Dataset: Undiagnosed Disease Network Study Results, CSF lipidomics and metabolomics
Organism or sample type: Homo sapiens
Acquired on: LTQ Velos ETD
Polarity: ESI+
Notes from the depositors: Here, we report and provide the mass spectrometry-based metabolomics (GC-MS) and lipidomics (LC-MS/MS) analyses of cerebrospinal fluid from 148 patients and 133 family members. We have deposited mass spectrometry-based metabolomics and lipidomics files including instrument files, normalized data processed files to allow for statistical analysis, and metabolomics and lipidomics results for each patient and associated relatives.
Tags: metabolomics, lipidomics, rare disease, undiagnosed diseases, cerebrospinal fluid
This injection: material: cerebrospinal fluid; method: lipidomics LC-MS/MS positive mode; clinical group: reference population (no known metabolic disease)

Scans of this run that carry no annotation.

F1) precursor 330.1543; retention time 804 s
strong (>30%): 186.107 270.286 268.323 312.208 313.253 207.169
medium (5-30%): 258.129 272.114 145.146 273.054 311.236 256.172 293.979 295.048 254.095 130.120 198.158
weak (<5%): 271.256

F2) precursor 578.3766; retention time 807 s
strong (>30%): 312.116 578.377
medium (5-30%): 264.150 530.410 227.064

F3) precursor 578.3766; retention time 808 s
strong (>30%): 312.087 578.383
medium (5-30%): 530.392 264.139

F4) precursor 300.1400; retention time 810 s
strong (>30%): 283.261 241.160 282.264 240.204
medium (5-30%): 168.052 242.258 232.086 245.232 258.161 200.247 259.289
weak (<5%): 184.075 209.872 263.312 180.886 262.081 120.893 255.173

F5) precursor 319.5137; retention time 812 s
strong (>30%): 301.280 263.145
medium (5-30%): 219.236 150.987 95.099 259.090 302.104 207.237 123.164 277.231 127.152 257.270 282.968 109.129 111.110 235.119 191.247 180.809

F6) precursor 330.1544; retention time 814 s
strong (>30%): 186.018 270.217 268.324 312.302 207.179 313.085 258.194 145.105
medium (5-30%): 256.196 294.324 270.913 255.283 284.989 272.085 311.309 273.176 254.055 274.149

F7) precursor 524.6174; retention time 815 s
strong (>30%): 192.118 164.101
medium (5-30%): 492.591 191.112 159.085 224.144 192.096 170.130
weak (<5%): 166.102 193.121 164.123 160.092

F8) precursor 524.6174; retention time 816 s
strong (>30%): 492.569 464.568
medium (5-30%): 164.082 450.543
weak (<5%): 191.077 192.067 224.136 491.772

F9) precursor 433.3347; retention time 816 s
strong (>30%): 191.112 165.096 223.139
medium (5-30%): 163.117 222.126 149.101 221.122 164.101 433.334 223.120 375.294
weak (<5%): 401.310 190.099 189.096 159.085 359.299 149.023

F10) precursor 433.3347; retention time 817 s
strong (>30%): 223.095 222.117 221.066 401.291 163.089 191.083 373.223 359.283
medium (5-30%): 375.212 164.034 190.059 189.073
weak (<5%): 141.094 275.021 374.296 127.100 289.159 293.160

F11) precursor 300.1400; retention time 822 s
strong (>30%): 283.290 282.204 214.929 241.050
medium (5-30%): 251.150 228.111 242.255 285.298 263.219 258.164 240.225 246.189 214.000 212.025 128.988 281.078 245.264 266.297

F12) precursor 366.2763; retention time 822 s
strong (>30%): 121.041
medium (5-30%): 320.296 321.296 229.214
weak (<5%): 128.070 289.008 363.655 109.947 134.006

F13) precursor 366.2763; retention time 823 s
strong (>30%): 121.028
medium (5-30%): 211.254 229.156 348.149
weak (<5%): 89.110 349.331 109.118

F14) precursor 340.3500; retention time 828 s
strong (>30%): 323.278 322.301 305.304 304.295
weak (<5%): 255.214 321.352 303.327 241.273 213.129 227.267 269.253 178.219 283.316 80.952 185.141 164.190 128.114 125.051

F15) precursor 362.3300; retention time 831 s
strong (>30%): 362.331
weak (<5%): 268.087

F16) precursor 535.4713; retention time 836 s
strong (>30%): 535.468
medium (5-30%): 209.164 253.231 191.166 135.076
weak (<5%): 461.483 121.074 123.102 265.224 235.276 137.157 151.110 149.134 165.200 338.403 139.156 111.058 153.201

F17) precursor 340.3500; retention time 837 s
strong (>30%): 323.310 305.273
medium (5-30%): 322.301 304.265
weak (<5%): 256.233 303.339 270.240 284.324 241.200 227.168 255.300 228.270

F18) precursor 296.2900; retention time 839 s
strong (>30%): 279.248 261.228
medium (5-30%): 198.189
weak (<5%): 163.140 149.100 135.119 212.168 226.194 184.162 142.178 156.173 97.050 177.230 191.173 95.132 179.217 165.112 123.167

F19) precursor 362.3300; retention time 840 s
strong (>30%): 362.333
weak (<5%): 114.017 304.851 219.920 316.052 227.740 198.184

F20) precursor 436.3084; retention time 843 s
strong (>30%): 376.288 436.309
medium (5-30%): 394.299
weak (<5%): 98.975

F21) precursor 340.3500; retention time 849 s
strong (>30%): 323.307 305.312
medium (5-30%): 322.369 304.319
weak (<5%): 256.297 269.190 213.171 255.225 228.225 185.191 241.237 135.147 97.100 164.103 227.176 214.192 111.092 284.292

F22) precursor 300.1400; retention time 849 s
strong (>30%): 283.168 282.059
medium (5-30%): 254.080 245.010 241.867 212.115 241.186 190.189 199.113 259.000 264.118 135.119 257.923 270.085 225.074 257.010
weak (<5%): 210.047 272.323

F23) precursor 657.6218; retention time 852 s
strong (>30%): 657.623 609.655
medium (5-30%): 221.107 269.074 338.132 357.149 608.650
weak (<5%): 295.090 290.165 247.123 309.182 313.123

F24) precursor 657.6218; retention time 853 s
strong (>30%): 609.672 657.625
medium (5-30%): 338.105 269.035 608.655 221.078
weak (<5%): 357.121 313.065 290.169

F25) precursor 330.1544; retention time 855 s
strong (>30%): 270.256 185.974 268.302 312.266 207.172 272.236 313.212 311.260
medium (5-30%): 258.189 271.111 256.287 237.254 245.089 255.288 284.251 130.127 148.062 316.243

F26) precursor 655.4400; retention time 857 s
strong (>30%): 608.649 269.074 607.642
medium (5-30%): 338.132 221.107 357.148 599.251 614.408 290.165 387.192 312.298 295.089
weak (<5%): 331.128 309.183 439.381 551.935 369.350 355.188

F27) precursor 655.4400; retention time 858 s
strong (>30%): 607.740 597.199 595.297 599.273
medium (5-30%): 571.030 317.895 619.134 637.107 569.986 338.116 637.800 623.547 269.061 596.302 360.365 295.078 638.587 321.374

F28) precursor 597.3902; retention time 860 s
strong (>30%): 387.170
medium (5-30%): 541.250 331.119

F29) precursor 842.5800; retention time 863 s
strong (>30%): 842.574 813.848 428.133 430.230
medium (5-30%): 505.219 767.800 632.294 647.537 784.495 228.205 714.409 793.454 716.336 463.270 775.422 758.193 729.293 229.001

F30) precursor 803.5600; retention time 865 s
strong (>30%): 219.146 220.179 786.376
medium (5-30%): 221.182 730.497 785.047
weak (<5%): 203.137 729.601 204.233 561.267 562.247 784.031 505.244
